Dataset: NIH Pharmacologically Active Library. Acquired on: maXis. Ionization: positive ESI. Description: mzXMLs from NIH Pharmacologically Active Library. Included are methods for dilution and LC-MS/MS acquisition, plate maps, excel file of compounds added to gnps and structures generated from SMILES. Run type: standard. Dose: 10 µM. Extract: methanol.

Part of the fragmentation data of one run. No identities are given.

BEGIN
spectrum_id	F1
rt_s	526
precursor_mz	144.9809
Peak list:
62.914 / 25, 103.952 / 21, 104.952 / 26, 105.949 / 20, 105.954 / 18, 105.962 / 24, 105.994 / 10, 121.966 / 100, 123.971 / 25, 131.965 / 35,
133.957 / 18, 140.101 / 14
END

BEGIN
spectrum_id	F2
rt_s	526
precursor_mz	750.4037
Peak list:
147.115 / 3, 387.200 / 5, 521.221 / 5, 571.221 / 4, 631.423 / 5, 653.314 / 4, 671.333 / 3, 693.346 / 11, 694.356 / 8, 695.356 / 6,
696.354 / 4, 709.378 / 100, 710.380 / 31, 711.378 / 29, 712.378 / 23, 713.380 / 3
END

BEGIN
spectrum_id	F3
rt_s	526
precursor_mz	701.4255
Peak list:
123.106 / 9, 129.988 / 8, 145.095 / 9, 147.096 / 9, 164.151 / 10, 226.955 / 8, 267.032 / 9, 329.199 / 10, 476.291 / 9, 642.435 / 9,
645.359 / 15, 646.359 / 9, 658.425 / 9, 661.452 / 11, 665.082 / 12, 668.448 / 9, 670.493 / 9, 681.973 / 12, 698.797 / 10, 699.474 / 19,
699.529 / 12, 701.432 / 100
END

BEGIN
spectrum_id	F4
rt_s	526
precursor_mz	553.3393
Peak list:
117.958 / 10, 146.096 / 11, 149.134 / 10, 215.080 / 12, 243.227 / 10, 298.346 / 10, 313.182 / 18, 383.120 / 10, 385.156 / 9, 422.746 / 10,
437.757 / 11, 441.215 / 30, 442.227 / 20, 497.276 / 100, 498.279 / 47, 498.369 / 10, 499.296 / 14, 509.382 / 11, 550.615 / 10, 550.844 / 10,
551.359 / 20, 551.621 / 20
END

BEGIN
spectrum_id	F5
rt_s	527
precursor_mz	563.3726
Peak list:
104.903 / 14, 122.096 / 14, 158.965 / 15, 175.115 / 12, 178.038 / 13, 181.038 / 16, 210.080 / 16, 224.138 / 17, 281.295 / 15, 307.105 / 16,
361.080 / 13, 375.395 / 12, 462.372 / 15, 501.386 / 17, 523.385 / 14, 526.842 / 15, 529.289 / 12, 559.915 / 12, 560.407 / 13, 561.384 / 32,
561.499 / 17, 563.377 / 100
END

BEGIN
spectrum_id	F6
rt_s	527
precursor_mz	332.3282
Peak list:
91.051 / 74, 92.057 / 49, 95.058 / 42, 103.050 / 44, 121.039 / 54, 123.059 / 46, 129.082 / 46, 129.986 / 46, 133.097 / 39, 135.056 / 45,
137.009 / 37, 150.089 / 55, 164.018 / 55, 184.108 / 49, 190.162 / 51, 240.268 / 100, 241.271 / 54, 264.103 / 40, 275.153 / 37, 314.209 / 35,
330.276 / 44, 332.324 / 44
END

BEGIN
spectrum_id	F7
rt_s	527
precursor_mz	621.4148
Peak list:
94.064 / 9, 109.059 / 10, 129.990 / 10, 169.068 / 14, 182.982 / 12, 214.961 / 10, 225.062 / 10, 228.131 / 11, 297.149 / 11, 301.228 / 11,
380.254 / 10, 447.291 / 10, 455.200 / 13, 510.313 / 11, 536.867 / 10, 559.068 / 10, 604.490 / 12, 606.473 / 12, 619.047 / 11, 619.368 / 12,
619.410 / 25, 621.415 / 100
END

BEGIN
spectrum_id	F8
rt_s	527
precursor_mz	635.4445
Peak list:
87.097 / 17, 108.082 / 35, 117.090 / 19, 156.072 / 19, 158.964 / 21, 192.182 / 21, 242.033 / 19, 252.913 / 22, 356.086 / 19, 358.196 / 18,
362.174 / 18, 394.347 / 20, 497.263 / 19, 502.314 / 20, 509.305 / 20, 511.266 / 18, 528.122 / 18, 567.320 / 19, 609.639 / 27, 632.440 / 21,
633.449 / 36, 635.442 / 100
END

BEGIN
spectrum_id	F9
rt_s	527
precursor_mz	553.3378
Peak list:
108.078 / 10, 148.112 / 8, 215.087 / 9, 225.038 / 8, 271.196 / 10, 287.191 / 8, 291.107 / 8, 296.336 / 8, 301.281 / 10, 369.212 / 12,
425.218 / 9, 441.213 / 46, 489.263 / 8, 497.211 / 8, 497.278 / 100, 498.283 / 50, 499.282 / 8, 511.392 / 9, 550.626 / 24, 551.350 / 11,
551.434 / 8, 551.634 / 20
END

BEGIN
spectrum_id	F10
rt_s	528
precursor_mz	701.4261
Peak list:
73.057 / 8, 158.961 / 11, 186.138 / 5, 228.151 / 5, 251.178 / 5, 281.059 / 6, 346.780 / 5, 364.059 / 6, 368.291 / 5, 392.886 / 5,
399.757 / 5, 438.199 / 6, 560.500 / 5, 590.300 / 8, 616.955 / 6, 645.373 / 16, 646.350 / 10, 646.382 / 10, 646.423 / 6, 698.487 / 7,
699.469 / 5, 701.429 / 100
END

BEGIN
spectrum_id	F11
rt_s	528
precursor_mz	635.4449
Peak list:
96.090 / 11, 108.077 / 10, 129.986 / 10, 165.168 / 16, 205.926 / 10, 226.948 / 13, 310.281 / 10, 374.123 / 13, 375.190 / 11, 460.047 / 10,
461.380 / 11, 473.442 / 11, 509.310 / 19, 515.488 / 10, 519.246 / 12, 567.354 / 11, 578.392 / 13, 580.327 / 12, 611.735 / 15, 632.424 / 11,
633.414 / 21, 635.450 / 100
END

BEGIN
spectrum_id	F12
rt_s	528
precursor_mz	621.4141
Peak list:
133.086 / 11, 155.069 / 10, 165.124 / 9, 184.888 / 10, 186.130 / 10, 267.052 / 10, 326.288 / 11, 331.221 / 10, 340.357 / 10, 388.229 / 9,
399.131 / 18, 517.234 / 11, 519.265 / 10, 544.435 / 10, 560.340 / 11, 567.380 / 11, 577.425 / 9, 580.447 / 9, 590.575 / 9, 618.458 / 10,
619.402 / 15, 621.414 / 100
END

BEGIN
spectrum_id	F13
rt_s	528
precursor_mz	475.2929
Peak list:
119.082 / 24, 121.012 / 24, 135.003 / 24, 172.089 / 27, 189.159 / 22, 195.149 / 22, 200.121 / 27, 207.176 / 21, 226.151 / 25, 229.136 / 21,
233.043 / 19, 247.235 / 20, 248.012 / 21, 251.044 / 100, 252.054 / 36, 275.058 / 20, 307.116 / 21, 363.168 / 33, 419.161 / 19, 455.440 / 26,
473.332 / 32, 473.367 / 41
END

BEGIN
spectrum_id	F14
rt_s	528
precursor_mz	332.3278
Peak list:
91.053 / 71, 95.056 / 78, 116.112 / 62, 121.015 / 100, 121.039 / 87, 129.986 / 55, 153.001 / 48, 164.021 / 71, 175.039 / 62, 182.100 / 62,
189.156 / 52, 240.268 / 73, 241.260 / 64, 241.281 / 84, 252.056 / 68, 272.144 / 52, 273.176 / 48, 287.360 / 53, 300.238 / 66, 329.300 / 57,
330.299 / 55, 332.326 / 90
END

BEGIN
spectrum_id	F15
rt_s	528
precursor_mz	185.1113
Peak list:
77.885 / 27, 103.056 / 45, 116.970 / 38, 117.058 / 42, 126.965 / 29, 129.046 / 31, 130.063 / 30, 141.067 / 37, 142.064 / 33, 143.078 / 53,
144.088 / 100, 146.084 / 27, 152.045 / 24, 153.056 / 24, 155.058 / 100, 157.066 / 28, 168.068 / 43, 168.086 / 28, 169.073 / 79, 170.082 / 46,
171.079 / 39, 185.108 / 41
END

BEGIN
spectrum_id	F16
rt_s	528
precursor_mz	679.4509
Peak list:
101.055 / 15, 117.090 / 16, 164.069 / 17, 250.769 / 15, 297.094 / 16, 383.140 / 30, 399.130 / 23, 438.103 / 16, 439.206 / 23, 455.193 / 19,
495.260 / 23, 496.255 / 23, 512.272 / 23, 551.334 / 18, 552.323 / 17, 569.331 / 24, 605.376 / 17, 607.383 / 25, 676.430 / 19, 677.443 / 40,
677.801 / 17, 679.458 / 100
END

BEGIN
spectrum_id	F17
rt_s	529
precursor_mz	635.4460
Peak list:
72.903 / 10, 135.114 / 11, 158.967 / 11, 170.048 / 10, 185.872 / 11, 219.130 / 11, 226.946 / 21, 265.208 / 11, 277.201 / 12, 283.262 / 11,
295.087 / 14, 295.190 / 11, 467.764 / 11, 479.411 / 10, 480.803 / 12, 543.465 / 12, 555.920 / 10, 558.862 / 16, 632.386 / 11, 633.437 / 17,
633.909 / 11, 635.449 / 100
END

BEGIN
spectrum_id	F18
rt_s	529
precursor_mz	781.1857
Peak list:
122.094 / 54, 123.093 / 14, 223.071 / 14, 226.945 / 13, 227.050 / 14, 268.006 / 15, 281.052 / 14, 282.041 / 20, 286.992 / 14, 299.061 / 16,
301.060 / 20, 357.066 / 36, 361.021 / 14, 366.182 / 14, 447.291 / 13, 531.316 / 16, 734.975 / 14, 777.558 / 27, 778.561 / 15, 779.041 / 19,
779.506 / 21, 781.188 / 100
END

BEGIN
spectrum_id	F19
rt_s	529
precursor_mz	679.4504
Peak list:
187.117 / 33, 211.126 / 34, 259.156 / 40, 261.799 / 40, 277.931 / 37, 343.072 / 44, 399.143 / 35, 439.203 / 76, 441.233 / 36, 455.206 / 62,
456.207 / 55, 495.258 / 78, 511.244 / 58, 512.260 / 42, 530.275 / 38, 551.326 / 100, 567.318 / 57, 608.398 / 60, 623.382 / 52, 657.926 / 41,
676.458 / 40, 677.457 / 45
END

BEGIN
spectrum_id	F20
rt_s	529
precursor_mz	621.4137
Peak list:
122.094 / 14, 123.121 / 15, 158.975 / 19, 177.160 / 17, 193.064 / 13, 199.171 / 16, 234.028 / 12, 240.967 / 17, 264.279 / 13, 288.154 / 12,
310.702 / 13, 361.186 / 13, 371.307 / 14, 515.312 / 12, 524.826 / 16, 547.328 / 13, 550.060 / 14, 558.753 / 16, 619.389 / 18, 619.406 / 14,
619.425 / 20, 621.419 / 100
END

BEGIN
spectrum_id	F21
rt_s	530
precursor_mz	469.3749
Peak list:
107.080 / 77, 128.060 / 65, 129.991 / 55, 135.031 / 58, 160.081 / 56, 163.145 / 80, 189.935 / 71, 193.041 / 61, 198.110 / 59, 202.066 / 55,
204.145 / 78, 240.139 / 64, 247.129 / 56, 265.263 / 77, 287.185 / 58, 294.100 / 68, 325.189 / 59, 341.100 / 64, 423.373 / 78, 467.205 / 71,
467.306 / 68, 467.374 / 100
END

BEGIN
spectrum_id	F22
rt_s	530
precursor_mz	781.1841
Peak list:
122.097 / 17, 196.986 / 6, 215.901 / 7, 281.051 / 7, 282.052 / 9, 283.050 / 9, 285.999 / 7, 287.006 / 9, 300.060 / 8, 343.013 / 9,
355.070 / 12, 356.069 / 8, 357.065 / 12, 358.062 / 9, 359.024 / 7, 359.073 / 8, 361.022 / 8, 430.095 / 13, 640.410 / 7, 779.183 / 8,
779.516 / 9, 781.183 / 100
END

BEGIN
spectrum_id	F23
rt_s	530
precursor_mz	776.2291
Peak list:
149.044 / 20, 197.973 / 19, 223.064 / 40, 225.047 / 35, 266.997 / 71, 281.047 / 63, 285.009 / 57, 297.080 / 18, 299.061 / 37, 341.016 / 25,
344.970 / 18, 355.069 / 100, 356.070 / 29, 357.065 / 26, 359.024 / 20, 360.027 / 25, 361.022 / 26, 371.099 / 33, 372.103 / 20, 429.085 / 30,
431.077 / 18, 774.342 / 26
END

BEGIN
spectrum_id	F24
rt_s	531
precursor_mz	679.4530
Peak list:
122.094 / 26, 140.050 / 22, 148.124 / 19, 158.962 / 21, 251.125 / 18, 343.102 / 21, 371.364 / 19, 383.143 / 23, 399.154 / 21, 439.204 / 37,
439.254 / 22, 495.261 / 23, 511.248 / 19, 512.273 / 30, 551.322 / 40, 606.386 / 19, 607.396 / 28, 612.513 / 21, 624.385 / 21, 654.107 / 19,
677.452 / 63, 679.452 / 100
END

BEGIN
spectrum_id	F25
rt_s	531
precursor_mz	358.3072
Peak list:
121.091 / 5, 159.100 / 5, 196.095 / 4, 228.886 / 4, 230.158 / 5, 231.152 / 5, 244.167 / 4, 245.178 / 5, 258.197 / 8, 269.190 / 6,
283.235 / 5, 297.307 / 6, 298.100 / 5, 300.131 / 4, 300.238 / 5, 306.078 / 4, 326.264 / 6, 328.008 / 5, 328.255 / 8, 342.276 / 23,
343.283 / 19, 358.310 / 100
END

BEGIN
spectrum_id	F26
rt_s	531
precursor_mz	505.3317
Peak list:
60.937 / 20, 111.041 / 35, 117.088 / 25, 122.000 / 22, 133.104 / 23, 139.036 / 19, 161.133 / 28, 163.150 / 19, 174.014 / 19, 183.039 / 21,
184.883 / 20, 195.185 / 22, 201.170 / 23, 242.148 / 21, 284.173 / 21, 401.211 / 25, 407.439 / 22, 463.336 / 24, 467.330 / 29, 503.118 / 23,
503.431 / 21, 505.336 / 100
END

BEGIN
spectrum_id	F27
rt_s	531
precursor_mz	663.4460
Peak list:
95.977 / 30, 129.979 / 28, 263.312 / 25, 315.131 / 29, 327.077 / 28, 383.135 / 74, 412.254 / 33, 439.205 / 60, 440.207 / 41, 446.694 / 27,
495.265 / 37, 496.263 / 28, 496.430 / 40, 530.385 / 27, 551.331 / 70, 552.349 / 27, 590.378 / 33, 607.408 / 39, 608.400 / 57, 660.128 / 26,
661.462 / 100, 661.936 / 27
END

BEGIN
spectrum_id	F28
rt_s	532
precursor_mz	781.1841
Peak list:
107.073 / 9, 122.094 / 37, 123.087 / 12, 136.118 / 8, 207.030 / 12, 223.062 / 13, 224.073 / 14, 268.998 / 8, 281.039 / 11, 283.042 / 15,
299.005 / 9, 300.059 / 14, 301.060 / 14, 341.015 / 11, 346.018 / 9, 355.067 / 10, 357.062 / 15, 591.405 / 8, 642.598 / 8, 778.212 / 8,
779.518 / 10, 781.185 / 100
END

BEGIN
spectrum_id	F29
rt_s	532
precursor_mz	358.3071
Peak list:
94.963 / 4, 157.088 / 5, 174.087 / 5, 213.830 / 4, 230.148 / 8, 231.154 / 4, 232.174 / 6, 234.104 / 4, 234.128 / 4, 244.166 / 6,
245.174 / 7, 258.182 / 5, 263.092 / 4, 268.300 / 4, 270.194 / 4, 299.077 / 4, 302.235 / 4, 306.168 / 5, 328.263 / 8, 342.276 / 55,
343.282 / 30, 358.308 / 100
END

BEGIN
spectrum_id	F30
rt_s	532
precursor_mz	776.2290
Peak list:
149.045 / 43, 207.032 / 51, 223.064 / 51, 224.063 / 32, 225.041 / 52, 266.997 / 43, 281.051 / 56, 285.005 / 33, 299.059 / 70, 341.017 / 61,
343.010 / 32, 355.068 / 100, 356.075 / 49, 357.062 / 31, 359.027 / 37, 371.094 / 74, 415.032 / 23, 417.014 / 41, 429.085 / 25, 431.094 / 36,
439.206 / 26, 758.318 / 23
END
